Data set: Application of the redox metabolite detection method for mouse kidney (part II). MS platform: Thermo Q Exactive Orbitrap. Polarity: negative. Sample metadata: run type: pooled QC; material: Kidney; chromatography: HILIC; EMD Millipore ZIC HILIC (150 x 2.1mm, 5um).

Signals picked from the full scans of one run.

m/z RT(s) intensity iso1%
121.029 17 7.7e5 -
91.022 18 8.8e5 -
194.082 18 9.2e4 -
115.076 23 7.0e5 -
91.022 33 9.3e5 6
116.934 45 1.2e5 -
86.000 48 3.7e5 -
154.942 48 1.9e5 -
115.076 49 6.4e5 -
116.934 49 1.4e5 -
347.886 55 1.1e5 -
91.022 58 9.1e5 -
96.977 60 2.5e5 -
232.924 60 8.0e4 -
121.029 66 7.7e5 -
154.942 81 1.6e5 -
114.936 87 1.9e5 -
170.028 91 7.9e4 -
114.936 94 2.1e5 -
105.936 96 3.1e5 -
122.967 97 9.3e5 -
486.256 103 2.5e5 56
280.207 103 8.0e4 -
773.537 105 9.1e5 48
819.520 105 8.4e5 51
776.503 105 6.9e5 43
462.256 105 6.1e5 47
771.522 105 4.8e5 -
881.523 105 4.7e5 58
841.507 105 4.3e5 55
793.506 105 4.1e5 39
769.506 105 3.8e5 -
463.264 105 3.3e5 45
123.902 105 2.2e5 -
843.521 105 2.1e5 -
474.257 105 2.1e5 61
485.751 105 1.9e5 -
832.514 105 1.9e5 -
833.521 105 1.8e5 -
485.249 105 1.7e5 -
839.492 105 1.6e5 67
475.264 105 1.6e5 60
795.519 105 1.6e5 -
585.434 105 1.5e5 36
592.364 105 1.3e5 66
787.538 105 1.3e5 -
83.060 105 1.2e5 -
473.249 105 9.6e4 55
379.753 106 9.0e4 -
806.501 106 8.5e5 47
857.523 106 6.3e5 52
745.505 106 6.1e5 -
909.554 106 5.1e5 -
808.516 106 5.0e5 48
390.745 106 4.2e5 40
883.537 106 3.9e5 -
340.203 106 3.6e5 -
416.761 106 3.5e5 52
473.309 106 2.5e5 -
402.745 106 2.3e5 62
721.506 106 2.2e5 -
367.358 106 1.7e5 -
861.554 106 1.3e5 -
474.313 106 1.3e5 -
837.551 106 1.3e5 -
392.761 106 1.3e5 30
791.491 106 1.2e5 -
90.062 106 1.0e5 -
422.230 106 8.8e4 -
90.060 106 8.5e4 -
473.283 106 8.3e4 -
381.232 107 1.6e5 -
786.538 108 3.1e5 -
627.501 108 2.4e5 40
365.343 108 2.2e5 -
405.764 108 2.2e5 59
432.279 108 1.5e5 -
432.221 108 1.3e5 -
697.295 108 9.6e4 -
221.155 108 9.0e4 -
225.150 108 8.5e4 -
421.226 109 3.3e5 -
746.515 109 9.4e5 -
788.525 109 7.8e5 56
722.516 109 6.2e5 44
878.596 109 6.1e5 62
770.515 109 5.4e5 -
790.542 109 5.3e5 -
397.227 109 3.7e5 -
836.546 109 3.2e5 -
838.565 109 2.9e5 -
893.578 109 2.8e5 -
337.205 109 2.7e5 32
279.163 109 2.6e5 -
410.001 109 2.4e5 -
507.272 109 2.2e5 -
441.253 109 2.0e5 -
945.359 109 1.9e5 -
337.311 109 1.3e5 -
485.278 109 1.3e5 -
404.255 109 1.3e5 -
697.484 109 1.3e5 -
411.242 109 1.0e5 -
323.189 109 9.8e4 -
341.196 109 9.2e4 -
267.151 109 9.0e4 -
333.280 109 7.9e4 -
321.210 110 2.2e5 -
323.259 110 1.2e5 -
309.174 111 9.5e5 15
870.590 111 8.9e5 47
331.264 111 8.5e5 29
840.544 111 4.7e5 -
890.559 111 4.0e5 -
365.164 111 3.2e5 -
736.494 111 2.4e5 -
313.078 111 2.3e5 -
96.287 111 2.3e5 -
96.285 111 2.0e5 -
537.507 111 1.9e5 -
355.264 111 1.5e5 -
357.280 111 1.4e5 -
386.237 111 1.4e5 -
122.036 111 1.4e5 -
96.398 111 1.3e5 -
284.246 111 1.2e5 -
390.268 111 9.3e4 -
297.153 112 9.0e5 -
353.200 112 4.8e5 12
555.274 112 4.6e5 45
295.264 112 2.1e5 -
342.247 112 7.2e5 23
894.589 112 5.9e5 56
765.531 112 5.9e5 -
239.059 112 5.6e5 -
824.547 112 5.2e5 43
278.221 112 5.1e5 -
892.574 112 5.0e5 -
850.565 112 4.9e5 61
311.295 112 3.4e5 -
876.580 112 3.2e5 61
325.217 112 2.6e5 -
828.579 112 2.3e5 -
531.272 112 2.2e5 -
235.121 112 2.1e5 -
94.733 112 1.7e5 -
93.620 112 1.7e5 -
309.222 112 1.5e5 -
332.005 112 1.5e5 -
138.020 112 1.4e5 -
382.005 112 1.3e5 -
93.619 112 1.0e5 -
422.966 112 1.0e5 -
299.149 112 1.0e5 -
297.280 113 1.7e5 -
267.233 113 7.4e5 18
299.259 113 7.3e5 20
772.532 113 6.9e5 -
536.504 113 5.2e5 -
251.201 113 4.9e5 -
391.024 113 3.7e5 -
152.989 113 3.2e5 -
275.201 113 2.6e5 -
864.544 113 2.6e5 -
816.543 113 2.6e5 -
298.156 113 2.4e5 -
285.222 113 2.1e5 -
362.237 113 2.0e5 -
223.028 113 2.0e5 -
248.080 113 1.9e5 -
509.288 113 1.9e5 -
291.124 113 1.6e5 -
394.006 113 1.5e5 -
243.016 113 1.3e5 -
415.248 113 1.2e5 -
315.232 113 1.2e5 -
348.038 113 1.2e5 -
388.254 113 9.8e4 -
283.256 115 5.3e5 -
297.243 115 4.5e5 28
227.997 115 5.5e5 -
845.579 115 4.4e5 -
568.268 115 2.4e5 -
249.186 115 2.3e5 -
346.169 115 1.7e5 -
80.965 115 1.6e5 -
236.979 115 1.3e5 -
483.272 115 1.2e5 -
306.985 116 8.0e5 14
454.968 116 3.3e5 -
411.979 116 2.6e5 -
275.007 116 2.2e5 -
251.129 116 2.0e5 -
291.003 116 2.0e5 -
349.008 116 1.3e5 -
486.183 116 8.7e4 -
846.591 116 6.1e5 53
347.034 116 5.3e5 -
213.186 116 3.5e5 -
324.091 116 3.3e5 -
